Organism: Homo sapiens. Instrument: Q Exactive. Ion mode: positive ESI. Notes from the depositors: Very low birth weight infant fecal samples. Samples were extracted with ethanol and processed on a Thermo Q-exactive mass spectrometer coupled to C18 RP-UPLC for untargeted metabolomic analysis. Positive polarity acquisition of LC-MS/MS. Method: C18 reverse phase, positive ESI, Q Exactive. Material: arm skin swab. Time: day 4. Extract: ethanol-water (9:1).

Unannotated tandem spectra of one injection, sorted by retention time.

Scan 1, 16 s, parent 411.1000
143.0193 (0.133) 147.0141 (0.046)
155.0193 (0.086) 161.0298 (0.078)
167.0191 (0.051) 173.0298 (0.097)
185.0299 (0.184) 189.0246 (0.041)
197.0299 (0.063) 203.0384 (0.052)
215.0406 (0.050) 227.0405 (0.075)
231.0334 (0.047) 245.0511 (1.000)
246.0529 (0.226) 249.0458 (0.083)
257.0512 (0.063) 263.0615 (0.101)
275.0613 (0.111) 276.0636 (0.029)
305.0719 (0.078) 365.0939 (0.052)

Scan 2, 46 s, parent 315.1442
105.0336 (0.204) 149.0600 (0.926)
150.0636 (0.101) 163.0730 (0.047)
239.0230 (0.027) 257.0335 (0.045)
297.0270 (0.050) 297.1306 (0.086)
315.1411 (1.000)

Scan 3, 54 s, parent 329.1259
56.9654 (0.055) 83.0497 (0.036)
85.9117 (0.031) 123.0436 (0.028)
125.0958 (0.134) 128.8342 (0.032)
140.0682 (0.061) 161.0485 (0.050)
167.0340 (0.075) 169.0173 (0.045)
187.0280 (1.000) 188.0303 (0.054)
196.9554 (0.037) 199.0647 (0.323)
204.9333 (0.040) 205.0389 (0.817)
205.0819 (0.152) 206.0422 (0.057)
217.0749 (0.354) 311.1165 (0.854)
312.1185 (0.052) 329.1258 (0.770)

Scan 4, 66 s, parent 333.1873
82.0998 (0.022) 83.0496 (0.023)
95.0497 (0.031) 99.0441 (0.033)
101.0603 (0.032) 105.0338 (0.036)
111.0438 (0.025) 137.0599 (0.287)
149.0599 (0.697) 150.0633 (0.047)
151.0394 (0.035) 153.0909 (0.051)
155.0702 (0.230) 167.0705 (0.208)
168.0745 (0.026) 266.9027 (0.028)
281.1383 (0.039) 333.1889 (1.000)

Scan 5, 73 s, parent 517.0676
83.8818 (0.041) 112.9209 (0.045)
139.0395 (0.047) 210.9685 (0.060)
252.9787 (0.188) 264.9798 (0.108)
265.9863 (0.090) 277.9861 (0.076)
301.9879 (0.049) 314.9946 (0.065)
317.0112 (0.052) 325.0003 (0.214)
343.9982 (1.000) 345.0040 (0.410)
362.0089 (0.085) 442.1241 (0.052)

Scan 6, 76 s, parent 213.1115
93.0700 (0.135) 95.0856 (0.062)
105.0702 (0.076) 107.0856 (0.380)
109.0650 (0.133) 121.1013 (0.120)
123.0806 (0.123) 125.0964 (0.063)
131.0857 (0.154) 133.1013 (0.097)
135.0806 (0.186) 141.0550 (0.068)
149.0964 (0.292) 151.0756 (0.406)
153.0912 (0.333) 167.0342 (0.098)
169.0861 (0.839) 170.0899 (0.097)
177.0913 (0.344) 195.1018 (0.693)
196.1058 (0.089) 213.1101 (1.000)

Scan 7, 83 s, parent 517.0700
123.0441 (0.113) 139.0388 (0.043)
194.9746 (0.048) 204.9800 (0.062)
210.9697 (0.159) 222.9697 (0.044)
223.9772 (0.066) 228.9797 (0.109)
252.9788 (0.201) 264.9794 (0.282)
265.9873 (0.143) 266.9971 (0.100)
301.9872 (0.048) 314.9951 (0.122)
325.0009 (0.282) 334.0153 (0.069)
338.0072 (0.062) 343.9986 (1.000)
345.0042 (0.520) 362.0107 (0.125)
363.0159 (0.163) 476.0412 (0.048)

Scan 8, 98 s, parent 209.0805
59.0496 (0.017) 99.0442 (0.024)
107.0857 (0.020) 121.0649 (0.021)
121.1012 (0.021) 123.0806 (0.025)
125.0599 (0.060) 145.1016 (0.017)
149.0604 (0.024) 149.0963 (0.033)
151.0756 (0.044) 163.1121 (0.024)
166.0627 (0.090) 178.0628 (0.281)
179.0342 (0.089) 179.0663 (0.041)
181.0862 (0.090) 190.1227 (0.024)
191.1071 (0.029) 194.0576 (0.446)
195.0611 (0.054) 209.0792 (1.000)

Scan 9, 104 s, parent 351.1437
167.0705 (0.222) 193.0860 (0.141)
196.0885 (0.175) 204.0780 (0.128)
205.0854 (0.190) 209.0968 (0.228)
211.1121 (0.193) 224.0834 (0.139)
225.0919 (0.119) 227.1071 (0.162)
237.0914 (0.132) 239.1070 (0.967)
240.1097 (0.159) 255.1018 (0.387)
271.0485 (0.116) 283.0964 (1.000)
284.0998 (0.191) 303.1222 (0.200)
315.1220 (0.847) 316.1259 (0.194)
333.1330 (0.330) 351.1418 (0.670)

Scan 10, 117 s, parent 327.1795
71.0495 (0.149) 93.0701 (0.112)
95.0494 (0.161) 95.0857 (0.099)
97.0649 (0.129) 99.0442 (0.208)
107.0857 (0.104) 109.0649 (0.205)
123.0806 (0.149) 125.0599 (0.147)
125.0965 (0.129) 127.0755 (0.096)
135.0805 (0.085) 153.0916 (0.097)
163.1119 (0.141) 165.0914 (0.091)
175.0393 (0.091) 181.0498 (0.096)
189.0913 (0.137) 291.1587 (0.135)
309.1684 (0.111) 327.1777 (1.000)

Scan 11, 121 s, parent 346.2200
95.0492 (0.554) 95.0856 (0.488)
97.0649 (0.494) 99.0442 (0.771)
107.0856 (0.498) 109.0650 (0.663)
121.1014 (0.447) 123.0806 (0.614)
125.0599 (1.000) 125.0962 (0.680)
127.0756 (0.524) 149.0964 (0.457)
151.0756 (0.568) 153.0912 (0.500)
167.1070 (0.602) 169.0865 (0.445)
183.1018 (0.709) 209.1173 (0.527)
225.1123 (0.513) 265.1434 (0.870)
283.1540 (0.883) 293.1746 (0.952)

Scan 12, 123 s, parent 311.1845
71.0496 (0.308) 83.0493 (0.309)
93.0700 (0.289) 95.0856 (0.236)
99.0441 (0.419) 99.0805 (0.208)
107.0857 (0.314) 109.0649 (0.324)
109.1013 (0.267) 123.0806 (0.389)
125.0600 (0.254) 125.0962 (0.376)
127.0755 (0.205) 127.1119 (0.241)
149.0965 (0.203) 155.1068 (0.275)
165.0913 (0.317) 165.1279 (0.249)
173.1174 (0.205) 189.1276 (0.204)
275.1635 (0.226) 311.1831 (1.000)

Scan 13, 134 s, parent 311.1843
71.0495 (0.481) 81.0701 (0.325)
83.0494 (0.488) 93.0700 (0.415)
95.0492 (0.431) 95.0857 (0.389)
97.0650 (0.310) 99.0442 (0.611)
107.0857 (0.412) 109.0650 (0.503)
123.0806 (0.471) 125.0599 (0.557)
125.0963 (0.467) 127.0756 (0.378)
135.0806 (0.316) 153.0914 (0.408)
165.0912 (0.309) 180.9899 (0.404)
209.1177 (0.565) 275.1637 (0.369)
293.1741 (0.412) 311.1817 (1.000)

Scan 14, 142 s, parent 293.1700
71.0495 (0.471) 81.0702 (0.603)
83.0494 (0.435) 93.0700 (0.452)
95.0857 (0.591) 99.0442 (0.796)
107.0857 (0.578) 109.0649 (0.559)
109.1014 (0.395) 119.0857 (0.480)
121.1014 (0.399) 123.0805 (0.498)
125.0599 (0.566) 125.0963 (0.548)
133.1014 (0.502) 135.1171 (0.378)
147.1172 (0.469) 149.0965 (0.465)
163.1120 (0.386) 165.0911 (0.414)
209.1176 (0.559) 293.1732 (1.000)

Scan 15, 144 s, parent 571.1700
81.0338 (0.026) 95.0493 (0.026)
137.0598 (0.026) 140.0471 (0.029)
140.0682 (0.050) 151.0394 (0.112)
153.0549 (0.048) 155.0705 (0.040)
167.0704 (0.048) 181.0498 (1.000)
182.0531 (0.106) 199.0601 (0.060)
229.0863 (0.096) 239.0710 (0.034)
249.1124 (0.030) 313.1066 (0.142)
314.1111 (0.033) 325.0912 (0.049)
345.1340 (0.290) 346.1375 (0.051)
361.1619 (0.028) 447.3484 (0.025)

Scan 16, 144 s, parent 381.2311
69.0338 (0.037) 71.0495 (0.035)
81.0702 (0.043) 83.0495 (0.033)
93.0700 (0.046) 95.0493 (0.054)
95.0858 (0.056) 99.0442 (0.072)
107.0858 (0.045) 109.0648 (0.044)
121.0653 (0.038) 123.0807 (0.051)
125.0598 (0.036) 125.0963 (0.066)
135.0805 (0.040) 137.0964 (0.033)
149.0600 (0.038) 153.0912 (0.033)
165.0915 (0.034) 307.1517 (0.049)
363.1779 (0.052) 381.2260 (1.000)

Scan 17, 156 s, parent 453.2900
81.0702 (0.040) 83.0857 (0.041)
89.0599 (0.105) 93.0701 (0.051)
95.0494 (0.041) 95.0857 (0.076)
99.0442 (0.050) 107.0858 (0.053)
109.0650 (0.059) 109.1015 (0.045)
111.0804 (0.050) 119.0856 (0.039)
123.0808 (0.052) 125.0963 (0.079)
127.0754 (0.051) 133.0862 (0.039)
213.1123 (0.071) 227.1281 (0.055)
245.1383 (0.041) 417.2130 (0.086)
435.2793 (0.070) 453.2891 (1.000)

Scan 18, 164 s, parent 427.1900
59.0497 (0.061) 71.0495 (0.035)
81.0701 (0.036) 83.0493 (0.047)
93.0700 (0.036) 95.0492 (0.040)
95.0856 (0.044) 97.0650 (0.032)
99.0441 (0.075) 107.0857 (0.047)
109.0651 (0.046) 123.0806 (0.051)
125.0962 (0.062) 127.0755 (0.049)
143.1068 (0.040) 149.0965 (0.037)
153.0912 (0.032) 165.0911 (0.041)
183.1021 (0.047) 209.1174 (0.031)
375.2177 (0.032) 427.1945 (1.000)

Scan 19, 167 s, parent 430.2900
71.0495 (0.471) 81.0702 (0.448)
93.0700 (0.555) 95.0492 (0.463)
95.0856 (0.525) 99.0441 (0.908)
107.0857 (0.741) 109.0649 (0.559)
109.1014 (0.468) 121.1013 (0.510)
123.0806 (0.572) 125.0963 (1.000)
127.0755 (0.473) 127.1119 (0.543)
133.1014 (0.479) 143.1069 (0.561)
149.0965 (0.578) 153.0912 (0.510)
155.1068 (0.453) 167.1071 (0.592)
209.1174 (0.878) 377.2325 (0.963)

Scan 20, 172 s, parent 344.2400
59.0497 (0.922) 81.0701 (0.628)
93.0700 (0.716) 95.0856 (0.826)
99.0441 (0.593) 99.0805 (0.530)
107.0857 (0.716) 109.1013 (0.519)
111.0806 (0.500) 121.1014 (0.454)
123.0806 (0.583) 125.0963 (0.766)
133.1013 (0.497) 137.0963 (0.562)
153.0913 (0.546) 155.1068 (0.547)
163.1120 (0.915) 181.0498 (0.684)
223.1332 (0.521) 249.1851 (0.739)
291.1949 (1.000) 309.2057 (0.751)

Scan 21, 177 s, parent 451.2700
67.0546 (0.043) 81.0701 (0.049)
93.0701 (0.045) 95.0857 (0.074)
99.0442 (0.054) 107.0857 (0.054)
109.0653 (0.044) 109.1013 (0.054)
119.0856 (0.043) 121.1014 (0.052)
123.0807 (0.054) 125.0964 (0.063)
133.1014 (0.044) 155.1066 (0.052)
165.0910 (0.049) 173.1183 (0.047)
235.0947 (0.069) 251.1255 (0.105)
309.1671 (0.097) 335.1834 (0.097)
433.2608 (0.076) 451.2707 (1.000)

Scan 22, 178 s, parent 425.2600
71.0495 (0.547) 81.0701 (0.736)
83.0494 (0.606) 93.0700 (0.754)
95.0493 (0.586) 95.0856 (1.000)
97.0649 (0.624) 99.0442 (0.962)
107.0856 (0.665) 109.0651 (0.699)
109.1014 (0.691) 111.0807 (0.674)
121.1012 (0.541) 123.0806 (0.786)
125.0964 (0.910) 127.0756 (0.662)
135.0805 (0.701) 149.0962 (0.572)
153.0911 (0.560) 181.0845 (0.593)
209.1162 (0.569) 269.1360 (0.616)

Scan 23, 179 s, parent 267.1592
69.0703 (0.054) 81.0702 (0.089)
93.0701 (0.078) 95.0857 (0.104)
97.0650 (0.062) 99.0442 (0.063)
99.0806 (0.060) 107.0857 (0.071)
109.0650 (0.066) 109.1014 (0.072)
119.0856 (0.062) 121.1013 (0.073)
123.0808 (0.062) 125.0963 (0.053)
133.1013 (0.073) 147.1169 (0.060)
163.1121 (0.056) 207.1375 (0.055)
209.1178 (0.075) 249.1487 (0.105)
249.1851 (0.079) 267.1570 (1.000)

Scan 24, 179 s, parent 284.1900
67.0547 (0.496) 69.0703 (0.857)
81.0337 (0.510) 81.0701 (0.802)
83.0494 (0.584) 83.0858 (0.565)
93.0700 (0.540) 95.0492 (0.803)
95.0857 (0.863) 97.0650 (0.577)
97.1013 (0.613) 99.0442 (0.475)
99.0806 (0.758) 107.0857 (0.695)
109.1014 (0.526) 111.0807 (0.599)
115.0756 (0.639) 121.1013 (0.547)
123.0806 (0.537) 125.0963 (1.000)
149.0964 (0.469) 193.1227 (0.900)

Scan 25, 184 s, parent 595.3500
81.0701 (0.217) 83.0495 (0.220)
83.0856 (0.269) 89.0599 (0.214)
95.0494 (0.190) 95.0857 (0.227)
97.1013 (0.205) 99.0444 (0.199)
107.0858 (0.313) 109.0649 (0.245)
119.0857 (0.194) 121.1015 (0.196)
123.0806 (0.281) 125.0964 (0.460)
140.0689 (0.250) 157.1014 (0.260)
165.0913 (0.211) 213.1120 (0.216)
217.1224 (0.240) 227.1277 (0.388)
379.2099 (0.360) 595.3501 (1.000)

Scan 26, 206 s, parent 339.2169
67.0546 (0.174) 71.0859 (0.281)
81.0701 (0.284) 93.0701 (0.209)
95.0491 (0.152) 95.0856 (0.313)
99.0442 (0.165) 99.0806 (0.317)
107.0857 (0.256) 109.0649 (0.167)
109.1013 (0.246) 119.0858 (0.150)
121.1013 (0.188) 123.0807 (0.223)
125.0963 (0.167) 135.1170 (0.173)
151.1121 (0.364) 153.0914 (0.167)
170.0575 (0.184) 223.0968 (0.158)
293.2109 (0.197) 339.2145 (1.000)

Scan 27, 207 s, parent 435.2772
81.0702 (0.134) 83.0493 (0.087)
93.0700 (0.144) 95.0857 (0.189)
97.1013 (0.124) 99.0442 (0.123)
99.0805 (0.110) 107.0857 (0.158)
109.0649 (0.125) 109.1014 (0.178)
119.0858 (0.091) 121.1014 (0.097)
123.0808 (0.121) 125.0963 (0.227)
133.1015 (0.125) 137.0965 (0.099)
147.1169 (0.088) 151.1120 (0.087)
155.1071 (0.105) 163.1116 (0.101)
399.2362 (0.111) 435.2814 (1.000)

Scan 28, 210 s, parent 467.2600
81.0700 (0.095) 93.0701 (0.083)
95.0492 (0.077) 95.0857 (0.118)
99.0443 (0.121) 99.0805 (0.070)
107.0857 (0.127) 109.0648 (0.092)
109.1014 (0.086) 111.0807 (0.084)
119.0858 (0.072) 121.1014 (0.097)
123.0807 (0.104) 125.0963 (0.143)
133.1014 (0.081) 135.0809 (0.071)
149.0961 (0.076) 163.1118 (0.073)
165.0913 (0.086) 183.1024 (0.071)
223.1324 (0.095) 467.2595 (1.000)

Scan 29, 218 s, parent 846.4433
69.0339 (0.039) 107.0856 (0.044)
119.0857 (1.000) 120.0890 (0.079)
129.0548 (0.027) 135.0806 (0.300)
147.0655 (0.025) 281.1383 (0.047)
415.2123 (0.115) 416.2156 (0.029)

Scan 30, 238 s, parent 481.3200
69.0703 (0.081) 71.0859 (0.107)
81.0701 (0.128) 93.0701 (0.115)
95.0857 (0.151) 97.1015 (0.083)
99.0444 (0.068) 99.0806 (0.081)
107.0856 (0.136) 109.1013 (0.116)
121.1013 (0.081) 123.0806 (0.097)
125.0962 (0.160) 127.1117 (0.069)
133.1011 (0.093) 135.0810 (0.089)
135.1172 (0.068) 151.1118 (0.073)
153.0910 (0.070) 165.0910 (0.078)
183.0660 (0.076) 481.3167 (1.000)

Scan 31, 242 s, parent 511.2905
67.0546 (0.479) 69.0703 (0.399)
81.0701 (0.766) 83.0857 (0.400)
89.0599 (0.424) 93.0700 (0.689)
95.0492 (0.420) 95.0856 (0.903)
97.0651 (0.409) 99.0442 (0.604)
99.0805 (0.419) 107.0857 (1.000)
109.0650 (0.494) 109.1013 (0.714)
119.0858 (0.500) 121.1012 (0.558)
123.0806 (0.657) 125.0963 (0.956)
127.1119 (0.505) 133.1012 (0.567)
151.1117 (0.496) 165.0916 (0.538)

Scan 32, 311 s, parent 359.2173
81.0701 (0.030) 105.0337 (0.365)
163.0757 (1.000) 177.0885 (0.129)
207.0993 (0.048) 359.2172 (0.212)

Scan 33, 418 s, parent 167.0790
69.0451 (0.026) 84.0445 (0.034)
87.0443 (0.514) 88.0475 (0.030)
109.0761 (0.025) 124.0872 (1.000)
125.0712 (0.101) 125.0824 (0.127)
125.0908 (0.077) 148.0871 (0.024)
167.0796 (0.362)

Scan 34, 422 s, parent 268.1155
73.0288 (0.047) 86.0602 (0.027)
87.0442 (0.446) 90.9768 (0.612)
98.9846 (0.067) 101.0599 (0.553)
102.0630 (0.034) 132.9876 (0.068)
158.9642 (0.174) 172.0970 (0.652)
173.1006 (0.064) 186.1127 (1.000)
187.1165 (0.103) 194.0791 (0.034)
208.0950 (0.051) 268.1153 (0.231)

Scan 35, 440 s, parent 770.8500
90.9768 (0.365) 158.9645 (0.494)
226.9521 (1.000) 294.9395 (0.030)
362.9257 (0.126) 430.9165 (0.025)
540.6307 (0.025) 553.4859 (0.024)

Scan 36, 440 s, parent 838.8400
90.9768 (0.326) 158.9643 (0.431)
171.0696 (0.028) 175.1641 (0.026)
226.9519 (1.000) 362.9276 (0.206)
558.9583 (0.041) 743.3036 (0.037)

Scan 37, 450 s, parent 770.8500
90.9768 (0.514) 158.9642 (0.681)
226.9519 (1.000) 294.9367 (0.034)
362.9252 (0.107)

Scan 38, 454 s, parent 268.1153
73.0287 (0.023) 87.0442 (0.459)
88.0474 (0.025) 90.9767 (0.571)
98.9844 (0.046) 101.0598 (0.541)
102.0631 (0.028) 132.9873 (0.053)
158.9644 (0.145) 172.0971 (0.672)
173.1008 (0.068) 186.1127 (1.000)
187.1160 (0.114) 194.0798 (0.053)
208.0946 (0.037) 268.1154 (0.256)

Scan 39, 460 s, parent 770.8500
90.9768 (0.449) 158.9643 (0.582)
226.9520 (1.000) 227.9546 (0.033)
294.9392 (0.035) 362.9274 (0.148)
430.9142 (0.072)

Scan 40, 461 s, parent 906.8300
90.9768 (0.417) 158.9643 (0.508)
226.9519 (1.000) 227.9561 (0.031)
294.9396 (0.021) 362.9270 (0.156)
430.9140 (0.103)

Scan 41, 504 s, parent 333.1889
105.0339 (0.082) 149.0601 (1.000)
150.0634 (0.153) 333.1886 (0.379)

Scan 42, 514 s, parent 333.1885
105.0334 (0.090) 149.0601 (1.000)
150.0638 (0.157) 333.1890 (0.406)

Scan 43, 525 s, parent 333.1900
105.0338 (0.073) 149.0600 (1.000)
150.0634 (0.113) 333.1885 (0.567)
